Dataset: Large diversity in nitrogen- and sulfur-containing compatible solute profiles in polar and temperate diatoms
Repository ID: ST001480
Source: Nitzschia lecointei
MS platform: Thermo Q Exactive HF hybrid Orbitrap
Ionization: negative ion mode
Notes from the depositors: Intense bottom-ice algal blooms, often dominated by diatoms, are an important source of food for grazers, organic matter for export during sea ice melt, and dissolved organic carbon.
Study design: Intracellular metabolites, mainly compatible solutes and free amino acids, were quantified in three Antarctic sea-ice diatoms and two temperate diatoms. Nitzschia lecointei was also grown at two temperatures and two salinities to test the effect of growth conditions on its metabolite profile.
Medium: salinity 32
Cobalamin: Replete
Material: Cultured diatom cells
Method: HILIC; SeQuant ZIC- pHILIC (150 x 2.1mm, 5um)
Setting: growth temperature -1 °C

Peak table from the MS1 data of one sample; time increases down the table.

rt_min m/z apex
1.17 60.979 2.3e5
1.17 169.098 1.2e5
1.20 115.039 1.1e5
1.20 74.024 9.6e4
1.23 109.941 1.6e5
1.24 297.153 7.5e4
1.26 92.024 2.9e5
1.26 161.913 1.2e5
1.28 61.004 2.6e5
1.28 72.992 1.4e5
1.28 157.012 1.0e5
1.29 120.056 5.7e5
1.29 130.040 5.6e5
1.29 121.051 5.2e5
1.29 131.035 4.1e5
1.29 124.051 2.5e5
1.35 256.236 3.0e5
1.37 227.470 2.1e5
1.38 61.036 2.2e5
1.38 87.008 1.0e5
1.40 60.974 1.6e5
1.42 61.004 2.6e5
1.42 133.051 2.1e5
1.42 148.952 9.0e4
1.43 132.056 5.3e5
1.43 145.051 4.8e5
1.43 92.024 4.3e5
1.43 150.066 2.8e5
1.43 111.055 2.8e5
1.43 138.066 2.5e5
1.43 136.051 2.4e5
1.43 171.067 2.3e5
1.43 186.078 2.3e5
1.43 110.035 2.1e5
1.43 118.040 2.0e5
1.43 124.051 1.9e5
1.43 60.978 1.9e5
1.43 96.056 1.8e5
1.43 157.051 1.7e5
1.43 147.067 1.6e5
1.45 61.115 4.9e5
1.45 65.997 2.0e5
1.45 95.024 1.7e5
1.45 146.024 1.3e5
1.46 81.045 2.6e5
1.48 100.984 1.5e5
1.49 163.062 2.5e5
1.49 146.071 1.7e5
1.49 177.078 9.9e4
1.51 146.965 3.7e5
1.51 61.027 3.1e5
1.52 61.115 4.7e5
1.52 283.637 1.1e5
1.54 118.926 9.4e4
1.57 99.019 1.5e5
1.57 87.008 1.3e5
1.59 76.969 6.6e5
1.62 227.465 2.0e5
1.62 169.097 1.2e5
1.63 412.967 6.2e5
1.63 91.029 6.0e5
1.63 368.977 4.2e5
1.63 265.148 3.3e5
1.63 312.973 1.9e5
1.65 325.185 6.5e5
1.65 61.115 5.2e5
1.65 268.983 2.6e5
1.65 134.986 1.4e5
1.66 60.967 6.1e5
1.66 164.035 1.6e5
1.66 239.140 1.1e5
1.68 121.028 1.5e5
1.68 60.973 1.4e5
1.68 115.003 1.3e5
1.74 60.957 3.2e5
1.74 273.187 2.1e5
1.76 61.004 3.9e5
1.76 322.244 2.7e5
1.76 61.027 2.5e5
1.76 61.036 2.4e5
1.76 203.180 1.6e5
1.76 364.255 1.6e5
1.76 118.926 1.3e5
1.77 227.202 5.8e5
1.77 225.186 4.9e5
1.77 223.170 2.0e5
1.77 227.461 2.0e5
1.77 68.013 1.7e5
1.77 267.197 1.5e5
1.77 145.051 1.1e5
1.79 60.979 3.0e5
1.79 213.186 9.2e4
1.80 269.213 3.4e5
1.80 295.192 2.9e5
1.80 241.181 2.6e5
1.80 291.197 2.0e5
1.80 297.171 1.9e5
1.80 235.170 1.9e5
1.80 221.155 1.5e5
1.82 60.869 5.7e5
1.82 61.115 5.4e5
1.82 185.154 4.9e5
1.82 261.150 2.1e5
1.82 347.223 1.9e5
1.83 307.192 2.8e5
1.83 183.138 1.7e5
1.83 61.009 1.6e5
1.83 277.181 9.1e4
1.83 188.093 8.1e4
1.85 99.925 1.0e5
1.86 263.166 5.7e5
1.86 527.254 5.6e5
1.86 186.154 4.0e5
1.86 547.222 3.6e5
1.86 187.133 2.0e5
1.88 173.118 4.8e5
1.88 363.182 2.2e5
1.88 96.008 1.3e5
1.89 331.192 3.8e5
1.89 499.222 3.6e5
1.89 347.187 2.7e5
1.89 359.223 2.5e5
1.89 243.196 2.1e5
1.89 283.192 1.1e5
1.89 323.187 9.8e4
1.91 171.132 1.9e5
1.91 221.118 1.7e5
1.91 100.039 1.1e5
1.91 239.140 1.1e5
1.91 354.234 1.0e5
1.91 221.082 9.4e4
1.92 65.013 7.4e5
1.92 82.040 7.0e5
1.92 177.091 2.6e5
1.92 95.024 1.7e5
1.92 136.051 1.7e5
1.92 65.997 1.4e5
1.92 99.019 1.3e5
1.94 60.980 3.0e5
1.94 279.160 2.8e5
1.94 310.211 2.4e5
1.94 61.005 2.3e5
1.94 366.200 2.1e5
1.94 130.040 2.0e5
1.94 164.035 1.4e5
1.95 199.134 3.7e5
1.95 591.249 3.3e5
1.95 61.027 3.2e5
1.95 159.102 2.8e5
1.95 84.008 1.6e5
1.95 185.118 1.2e5
1.97 207.102 2.3e5
1.97 88.039 1.6e5
1.97 471.191 1.5e5
1.97 89.023 1.2e5
1.98 167.057 1.2e5
2.00 112.984 3.9e5
2.00 283.155 2.7e5
2.01 61.017 5.0e5
2.01 60.869 4.1e5
2.01 327.218 3.8e5
2.01 207.012 2.8e5
2.01 214.080 2.7e5
2.01 61.011 1.5e5
2.01 185.027 1.1e5
2.01 283.637 9.3e4
2.03 607.243 3.9e5
2.03 205.123 1.4e5
2.03 201.113 1.2e5
2.03 215.165 1.1e5
2.03 80.011 9.6e4
2.04 351.218 5.3e5
2.04 381.192 2.2e5
2.04 141.091 1.5e5
2.04 146.024 9.5e4
2.06 129.091 3.2e5
2.06 233.118 1.5e5
2.06 379.176 1.1e5
2.07 295.155 1.8e5
2.07 193.086 1.7e5
2.09 145.086 3.7e5
2.09 118.903 1.3e5
2.11 365.197 5.0e5
2.14 367.213 2.4e5
2.14 137.023 1.9e5
2.14 63.999 1.4e5
2.15 129.055 2.8e5
2.15 179.034 2.7e5
2.17 242.176 2.6e5
2.17 61.009 1.7e5
2.17 181.086 1.2e5
2.18 171.102 4.4e5
2.18 61.027 2.6e5
2.18 89.042 1.4e5
2.18 88.003 1.3e5
2.20 73.028 1.8e5
2.20 239.140 1.1e5
2.21 383.096 6.1e5
2.21 239.129 2.0e5
2.21 127.075 1.3e5
